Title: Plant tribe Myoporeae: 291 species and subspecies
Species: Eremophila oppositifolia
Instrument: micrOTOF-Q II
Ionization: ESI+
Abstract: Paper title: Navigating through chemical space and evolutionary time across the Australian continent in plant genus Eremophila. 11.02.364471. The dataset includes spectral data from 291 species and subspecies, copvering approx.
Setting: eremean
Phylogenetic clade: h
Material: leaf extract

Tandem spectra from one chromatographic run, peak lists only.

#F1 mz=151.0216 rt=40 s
[68.982, 100%] [110.008, 51%] [66.020, 27%] [86.992, 25%] [82.014, 23%] [128.019, 21%] [69.982, 18%] [96.988, 11%] [67.019, 10%] [111.010, 9%]

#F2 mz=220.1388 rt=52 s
[85.066, 100%] [84.045, 43%] [110.095, 39%] [72.080, 34%] [90.092, 23%] [73.064, 20%] [67.054, 19%] [84.080, 19%] [156.097, 17%] [138.089, 16%]

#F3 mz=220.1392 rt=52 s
[85.063, 100%] [84.044, 51%] [110.097, 32%] [72.082, 25%] [90.091, 24%] [84.082, 19%] [156.135, 18%] [91.056, 18%] [137.055, 16%] [67.056, 15%]

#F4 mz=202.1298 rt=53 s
[84.081, 100%] [156.140, 42%] [130.084, 20%] [73.065, 11%] [91.054, 11%] [138.128, 10%] [184.134, 8%] [93.073, 8%] [85.084, 8%] [110.062, 6%]

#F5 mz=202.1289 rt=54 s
[84.081, 100%] [156.139, 43%] [130.089, 15%] [184.134, 11%] [73.064, 9%] [138.126, 9%] [91.054, 7%] [119.052, 6%] [81.068, 6%] [156.095, 6%]

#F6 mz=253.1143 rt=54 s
[196.168, 100%] [110.099, 36%] [194.157, 30%] [72.080, 26%] [85.027, 20%] [176.143, 19%] [136.111, 16%] [73.063, 15%] [79.055, 14%] [97.064, 13%]

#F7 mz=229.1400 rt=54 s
[142.085, 100%] [70.064, 72%] [167.069, 22%] [124.072, 11%] [60.080, 11%] [143.090, 10%] [114.089, 7%] [104.055, 5%] [84.083, 5%] [100.076, 5%]

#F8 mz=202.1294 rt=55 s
[84.081, 100%] [156.138, 27%] [130.085, 15%] [138.128, 13%] [73.065, 13%] [85.085, 9%] [91.055, 8%] [184.133, 8%] [157.143, 5%]

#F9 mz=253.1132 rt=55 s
[196.169, 100%] [110.097, 51%] [72.080, 37%] [194.154, 31%] [70.064, 16%] [85.027, 15%] [79.053, 14%] [176.145, 14%] [120.079, 13%] [136.112, 12%]

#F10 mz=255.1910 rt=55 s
[196.172, 100%] [72.081, 22%] [197.174, 17%] [110.097, 15%] [70.066, 15%] [176.146, 9%] [107.084, 9%] [136.111, 7%] [194.151, 7%] [149.094, 6%]

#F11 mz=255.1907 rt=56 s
[196.168, 100%] [110.095, 18%] [72.080, 17%] [197.174, 16%] [70.067, 13%] [124.113, 10%] [194.151, 10%] [107.084, 8%] [176.143, 8%] [81.071, 6%]

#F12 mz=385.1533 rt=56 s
[85.029, 100%] [145.051, 70%] [73.065, 43%] [163.059, 31%] [133.048, 30%] [115.039, 29%] [127.038, 29%] [97.027, 25%] [73.030, 20%] [109.033, 10%]

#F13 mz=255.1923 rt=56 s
[196.169, 100%] [72.081, 23%] [110.097, 18%] [197.170, 15%] [136.115, 13%] [107.085, 12%] [194.157, 12%] [81.072, 11%] [176.141, 10%] [119.086, 9%]

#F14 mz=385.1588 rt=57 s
[85.028, 100%] [145.048, 53%] [73.064, 40%] [127.039, 38%] [97.029, 38%] [133.049, 35%] [115.038, 34%] [163.060, 32%] [73.027, 24%] [69.032, 19%]

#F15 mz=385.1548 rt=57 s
[85.028, 100%] [145.049, 56%] [73.065, 43%] [115.040, 37%] [127.038, 35%] [163.063, 30%] [73.029, 25%] [97.029, 23%] [133.050, 22%] [109.027, 17%]

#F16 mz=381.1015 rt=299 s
[163.038, 100%] [165.053, 16%] [164.041, 12%] [183.071, 6%] [145.029, 4%] [117.030, 4%] [137.063, 4%]

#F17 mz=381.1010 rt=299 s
[163.038, 100%] [164.039, 15%] [165.057, 11%] [135.043, 4%] [137.054, 4%] [145.027, 4%]

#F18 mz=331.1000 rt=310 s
[131.050, 100%] [132.054, 14%] [149.097, 13%] [103.052, 8%] [231.139, 8%] [95.049, 7%] [293.139, 7%] [111.042, 7%] [97.031, 7%] [109.076, 6%]

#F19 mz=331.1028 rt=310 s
[131.047, 100%] [103.054, 22%] [149.099, 12%] [132.051, 12%] [121.099, 11%] [93.075, 10%] [81.071, 8%] [97.026, 8%] [71.012, 7%] [123.103, 6%]

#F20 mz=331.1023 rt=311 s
[131.049, 100%] [103.053, 17%] [132.053, 15%] [121.103, 8%] [149.100, 8%] [137.068, 7%] [79.072, 6%] [150.099, 5%] [71.011, 5%] [95.080, 5%]

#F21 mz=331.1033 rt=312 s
[131.049, 100%] [103.054, 15%] [137.052, 12%] [132.052, 10%] [149.095, 8%] [125.057, 8%] [85.038, 6%] [121.097, 6%] [97.026, 5%] [107.055, 5%]

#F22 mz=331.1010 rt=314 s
[131.048, 100%] [132.057, 19%] [71.018, 15%] [103.054, 13%] [81.068, 9%] [97.027, 8%] [149.096, 8%] [122.103, 7%] [104.059, 7%] [71.048, 7%]

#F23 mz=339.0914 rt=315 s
[177.054, 100%] [145.025, 21%] [178.057, 16%] [117.034, 7%] [69.035, 6%] [81.036, 5%] [276.959, 5%] [143.108, 5%]

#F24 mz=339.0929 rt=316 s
[177.054, 100%] [145.031, 22%] [178.056, 14%] [82.048, 9%] [85.026, 8%] [302.117, 7%] [146.034, 6%] [109.033, 6%] [127.040, 6%] [152.067, 6%]

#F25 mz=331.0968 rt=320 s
[131.048, 100%] [183.063, 12%] [103.054, 11%] [97.028, 10%] [163.078, 10%] [85.027, 8%] [93.072, 7%] [132.052, 7%] [286.103, 6%] [153.101, 6%]

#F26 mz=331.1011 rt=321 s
[131.049, 100%] [132.052, 15%] [103.053, 15%] [148.055, 7%] [121.104, 6%] [149.099, 6%] [71.014, 6%] [69.050, 5%] [81.068, 5%] [109.064, 5%]

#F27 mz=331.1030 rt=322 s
[131.048, 100%] [103.054, 14%] [132.054, 11%] [149.094, 5%] [71.010, 5%]

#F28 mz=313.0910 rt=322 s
[131.048, 100%] [103.055, 22%] [132.049, 17%] [149.093, 9%] [121.102, 6%] [89.010, 6%] [93.070, 6%] [79.053, 5%] [225.098, 5%] [93.039, 4%]

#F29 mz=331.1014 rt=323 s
[131.049, 100%] [103.052, 16%] [132.052, 11%] [97.028, 6%] [71.012, 5%] [93.071, 5%] [165.056, 4%]

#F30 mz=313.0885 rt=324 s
[131.048, 100%] [103.055, 19%] [149.093, 18%] [132.051, 15%] [91.049, 12%] [121.099, 9%] [151.040, 8%] [79.053, 8%] [103.101, 7%] [81.069, 7%]
